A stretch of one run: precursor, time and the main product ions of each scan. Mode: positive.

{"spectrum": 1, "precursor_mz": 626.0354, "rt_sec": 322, "mass_to_charge": [104.9964, 134.0129, 186.9736, 186.9928, 216.0113, 244.9487, 268.9979, 298.0250, 326.9490, 351.0221, 408.9218, 408.9645, 430.9141, 490.9272, 490.9646, 512.9352, 594.9161, 594.9641], "i": [615, 369, 123, 492, 123, 123, 612, 999, 246, 123, 123, 246, 123, 246, 246, 246, 369, 492]}

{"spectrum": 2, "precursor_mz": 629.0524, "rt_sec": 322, "mass_to_charge": [219.0351, 241.0103, 268.9910, 284.9576, 284.9814, 300.9261, 300.9481, 301.0309, 301.0553, 323.0175, 323.0377, 383.0318, 383.0813, 383.1033, 405.0070, 405.0381, 465.0522, 487.0213], "i": [599, 200, 200, 400, 200, 200, 200, 999, 200, 999, 200, 799, 200, 200, 999, 400, 200, 999]}

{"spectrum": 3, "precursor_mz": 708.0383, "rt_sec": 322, "mass_to_charge": [104.9935, 186.9909, 269.0002, 269.9876, 298.0274, 350.9852, 380.0153, 380.0564, 401.9670, 433.0023, 462.0328, 544.0083, 544.0575, 572.9807, 594.9675, 654.9620, 676.9221, 676.9623], "i": [205, 373, 635, 68, 999, 68, 68, 68, 68, 68, 273, 137, 137, 137, 137, 137, 205, 137]}

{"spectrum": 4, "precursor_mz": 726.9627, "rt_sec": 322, "mass_to_charge": [268.9979, 316.9095, 398.9300, 398.9553, 399.0002, 433.0052, 480.9344, 528.9617, 562.9274, 562.9607, 644.9169, 644.9419], "i": [325, 488, 809, 163, 163, 488, 999, 163, 651, 651, 325, 325]}

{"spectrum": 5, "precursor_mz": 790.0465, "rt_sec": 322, "mass_to_charge": [104.9877, 186.9871, 269.0049, 298.0177, 298.0347, 380.0208, 408.9560, 432.9848, 432.9965, 433.0316, 462.0268, 462.0388, 490.9428, 514.9837, 515.0219, 544.0018, 544.0411, 758.9435], "i": [158, 475, 999, 158, 475, 158, 158, 317, 158, 317, 633, 317, 158, 317, 475, 158, 792, 317]}

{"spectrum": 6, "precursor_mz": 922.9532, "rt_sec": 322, "mass_to_charge": [298.0420, 512.9193, 514.9965, 515.0092, 594.8818, 594.9297, 594.9572, 594.9949, 676.8892, 676.9258, 676.9404, 676.9660, 758.9202, 758.9628, 759.0015, 759.0364, 840.9407, 840.9814], "i": [200, 200, 200, 200, 200, 400, 200, 200, 200, 599, 400, 400, 599, 200, 200, 200, 999, 599]}

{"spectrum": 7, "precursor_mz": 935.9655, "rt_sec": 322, "mass_to_charge": [186.9986, 268.9956, 432.9994, 514.9932, 525.9507, 606.9796, 621.9681, 689.9449, 689.9819, 731.4595, 771.9636, 853.9409], "i": [333, 999, 333, 333, 333, 333, 333, 333, 666, 333, 333, 333]}

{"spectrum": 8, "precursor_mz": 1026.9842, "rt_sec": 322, "mass_to_charge": [268.9956, 350.9878, 432.9789, 433.0140, 434.0117, 448.9691, 514.9932, 515.0092, 515.0347, 530.9609, 530.9739, 530.9966, 596.9880, 597.0121, 612.9802, 678.9821, 694.9999, 761.0237], "i": [666, 333, 333, 999, 333, 333, 666, 666, 333, 666, 333, 333, 333, 333, 666, 333, 333, 333]}

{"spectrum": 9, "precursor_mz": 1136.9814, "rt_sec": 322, "mass_to_charge": [432.9789, 433.0023, 514.9901, 515.0187, 644.9240, 679.0077, 726.9704, 808.9164, 808.9564, 890.8913, 890.9333, 890.9500, 890.9836, 972.8951, 972.9783, 1054.9592, 1055.0004, 1095.9668], "i": [64, 64, 129, 64, 129, 64, 64, 129, 193, 129, 321, 256, 193, 347, 806, 999, 479, 129]}

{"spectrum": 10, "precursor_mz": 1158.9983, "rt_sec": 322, "mass_to_charge": [432.9994, 433.0257, 515.0060, 515.0347, 596.9949, 597.0292, 678.9930, 679.0663, 736.0653, 760.9888, 761.0353, 842.9835, 843.0284, 925.0009, 925.0350, 994.9515, 1017.0088, 1098.9695], "i": [500, 250, 999, 250, 500, 500, 250, 250, 250, 250, 250, 500, 749, 500, 500, 500, 500, 500]}

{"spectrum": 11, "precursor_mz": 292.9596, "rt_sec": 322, "mass_to_charge": [84.9665, 128.9552], "i": [41, 999]}

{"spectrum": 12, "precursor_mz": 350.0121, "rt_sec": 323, "mass_to_charge": [128.9600], "i": [999]}

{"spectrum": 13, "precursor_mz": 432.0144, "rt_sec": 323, "mass_to_charge": [156.0088, 208.0033, 229.9852, 268.0031, 268.0492, 298.0298, 350.0143], "i": [400, 200, 200, 200, 200, 200, 999]}

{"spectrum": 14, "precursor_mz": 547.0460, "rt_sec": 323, "mass_to_charge": [128.9488, 136.9422, 202.9715, 218.9456, 219.0371, 219.0808, 226.9859, 241.0212, 282.9709, 284.9766, 301.0260, 301.0406, 301.0528, 323.0098, 323.0401, 383.0345, 404.9899, 405.0069], "i": [200, 599, 200, 200, 999, 400, 200, 400, 599, 599, 400, 799, 200, 599, 200, 599, 200, 200]}

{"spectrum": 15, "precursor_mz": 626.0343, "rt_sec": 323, "mass_to_charge": [104.9934, 134.0178, 134.0275, 186.9909, 216.0237, 268.9933, 298.0225, 326.9363, 326.9668, 348.9268, 350.9877, 408.9388, 432.9993, 490.9738, 512.9192, 512.9447, 572.9637, 594.9536], "i": [224, 224, 149, 373, 75, 999, 595, 75, 75, 75, 75, 373, 75, 149, 149, 149, 149, 224]}

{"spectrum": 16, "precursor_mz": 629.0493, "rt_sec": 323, "mass_to_charge": [104.9949, 218.9498, 219.0351, 219.0642, 219.0975, 269.0048, 269.9921, 284.9671, 300.9480, 301.0358, 301.0577, 323.0250, 383.0399, 383.0675, 383.0922, 405.0267, 405.0493, 487.0212], "i": [200, 200, 799, 200, 200, 400, 200, 200, 200, 999, 200, 400, 999, 200, 400, 599, 400, 400]}

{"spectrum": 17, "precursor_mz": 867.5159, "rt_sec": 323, "mass_to_charge": [104.9906, 128.9520, 186.9890, 268.9979, 292.9620, 350.9904, 374.9562, 456.9812, 457.9640, 538.9758, 539.9843, 620.9907, 621.9855, 702.9575, 704.0012, 784.9722, 784.9958, 785.9765], "i": [116, 154, 116, 382, 432, 116, 349, 355, 154, 999, 305, 726, 394, 382, 315, 192, 154, 192]}

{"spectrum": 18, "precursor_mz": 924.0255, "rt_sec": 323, "mass_to_charge": [268.9817, 268.9979, 432.9847, 433.0490, 515.0154, 596.9879, 677.9570, 678.0010, 699.9690, 700.0247, 759.9463, 760.0353, 782.0026, 782.0576, 842.0045, 842.0574, 863.9649, 864.0434], "i": [333, 333, 333, 333, 333, 333, 333, 333, 333, 333, 333, 333, 666, 333, 666, 333, 333, 999]}

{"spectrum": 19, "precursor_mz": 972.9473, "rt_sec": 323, "mass_to_charge": [268.9933, 269.0071, 432.9934, 480.9189, 562.9339, 644.9203, 644.9489, 644.9667, 724.6722, 726.9096, 761.0158, 767.9628, 808.8523, 808.9482, 809.0001, 849.9171, 890.9750, 972.9474], "i": [109, 109, 109, 109, 326, 326, 435, 217, 109, 777, 109, 109, 109, 999, 432, 109, 911, 326]}

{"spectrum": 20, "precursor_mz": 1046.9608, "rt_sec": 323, "mass_to_charge": [268.9956, 432.9934, 433.0197, 702.9836, 703.0060, 718.9564, 784.9762, 800.9307, 800.9705, 801.0142, 823.0416, 866.9662, 882.9523, 883.0192, 948.9503, 964.9427, 964.9951, 965.0300], "i": [340, 340, 170, 340, 340, 510, 510, 999, 676, 340, 340, 340, 845, 510, 340, 679, 676, 340]}

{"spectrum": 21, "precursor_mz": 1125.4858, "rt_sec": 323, "mass_to_charge": [268.9956, 269.0117, 432.9934, 434.0028, 514.9963, 515.0314, 758.9820, 842.9752, 919.9601, 920.4205, 920.4503, 922.9375, 961.4233, 961.4495, 1002.4741, 1002.5364, 1005.9742, 1043.4840], "i": [999, 400, 599, 200, 200, 400, 200, 200, 200, 200, 200, 200, 400, 400, 599, 400, 400, 400]}

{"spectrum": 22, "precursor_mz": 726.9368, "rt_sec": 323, "mass_to_charge": [128.9536, 186.9909, 187.0043, 234.9278, 269.0002, 269.0140, 292.9475, 292.9620, 316.9244, 316.9470, 317.0796, 398.9299, 432.9876, 433.0139, 480.9373, 562.9373, 644.9274, 644.9667], "i": [66, 66, 99, 33, 205, 66, 33, 33, 254, 33, 33, 595, 33, 132, 999, 776, 132, 132]}

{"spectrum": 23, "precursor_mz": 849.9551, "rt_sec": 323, "mass_to_charge": [186.9966, 268.9956, 269.0048, 282.9614, 284.9695, 292.9572, 292.9716, 358.0096, 358.0335, 433.0139, 440.0396, 446.9971, 522.0134, 522.0359, 538.9529, 538.9855, 604.0368, 620.9556], "i": [500, 999, 999, 500, 999, 999, 500, 500, 500, 999, 500, 500, 999, 999, 999, 999, 999, 999]}

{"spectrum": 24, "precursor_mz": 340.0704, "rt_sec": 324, "mass_to_charge": [176.0287, 176.0678], "i": [333, 999]}

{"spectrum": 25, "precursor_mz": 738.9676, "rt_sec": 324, "mass_to_charge": [128.9520, 186.9928, 187.0044, 268.9956, 282.9709, 292.9524, 292.9644, 329.0231, 374.9508, 374.9807, 410.9647, 410.9761, 411.0017, 432.9847, 433.0111, 433.0432, 456.9452, 492.9406], "i": [333, 666, 333, 999, 333, 999, 333, 333, 666, 333, 333, 333, 666, 333, 333, 333, 666, 999]}

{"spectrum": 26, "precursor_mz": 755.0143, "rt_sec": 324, "mass_to_charge": [269.0025, 284.9837, 344.9771, 344.9928, 345.0059, 350.9931, 367.0044, 426.9561, 426.9764, 427.0025, 432.9965, 448.9482, 448.9810, 449.0048, 508.9394, 508.9965, 530.9901, 531.0160], "i": [250, 250, 999, 749, 250, 250, 250, 250, 500, 749, 250, 250, 500, 999, 250, 749, 749, 749]}

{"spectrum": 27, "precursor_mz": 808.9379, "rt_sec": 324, "mass_to_charge": [268.9887, 316.9195, 316.9395, 398.8991, 398.9188, 398.9412, 480.9251, 480.9405, 562.9307, 644.9240, 644.9740, 726.9325, 726.9855], "i": [132, 66, 66, 66, 132, 132, 436, 196, 999, 714, 392, 328, 66]}

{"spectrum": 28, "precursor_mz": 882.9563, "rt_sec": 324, "mass_to_charge": [269.0025, 432.9847, 433.0023, 456.9422, 472.9187, 472.9554, 472.9706, 515.0219, 538.9759, 539.0052, 554.9409, 554.9673, 620.9592, 636.9232, 636.9657, 718.9150, 718.9452, 718.9829], "i": [401, 602, 401, 401, 401, 803, 401, 401, 401, 401, 803, 602, 602, 803, 803, 999, 803, 803]}

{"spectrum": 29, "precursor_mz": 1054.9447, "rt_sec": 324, "mass_to_charge": [269.0025, 270.9952, 514.9932, 644.9240, 644.9347, 726.9174, 726.9363, 726.9666, 726.9893, 808.9004, 808.9244, 809.0003, 890.8661, 890.9332, 931.9073, 931.9502, 972.8512, 972.9125], "i": [154, 51, 51, 154, 103, 154, 385, 103, 103, 153, 447, 101, 101, 999, 103, 103, 153, 922]}

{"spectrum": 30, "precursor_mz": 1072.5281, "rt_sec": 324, "mass_to_charge": [186.9986, 268.9887, 432.9760, 433.0023, 433.0228, 434.0029, 514.9964, 515.0060, 515.0156, 515.9886, 516.0237, 517.0170, 597.0155, 867.0036, 867.9597, 908.4758, 948.9375, 949.4700], "i": [213, 999, 213, 426, 426, 213, 426, 320, 533, 213, 320, 213, 213, 320, 213, 426, 213, 213]}

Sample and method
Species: Homo sapiens
Mass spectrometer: ABI Sciex 6600 TripleTOF
Study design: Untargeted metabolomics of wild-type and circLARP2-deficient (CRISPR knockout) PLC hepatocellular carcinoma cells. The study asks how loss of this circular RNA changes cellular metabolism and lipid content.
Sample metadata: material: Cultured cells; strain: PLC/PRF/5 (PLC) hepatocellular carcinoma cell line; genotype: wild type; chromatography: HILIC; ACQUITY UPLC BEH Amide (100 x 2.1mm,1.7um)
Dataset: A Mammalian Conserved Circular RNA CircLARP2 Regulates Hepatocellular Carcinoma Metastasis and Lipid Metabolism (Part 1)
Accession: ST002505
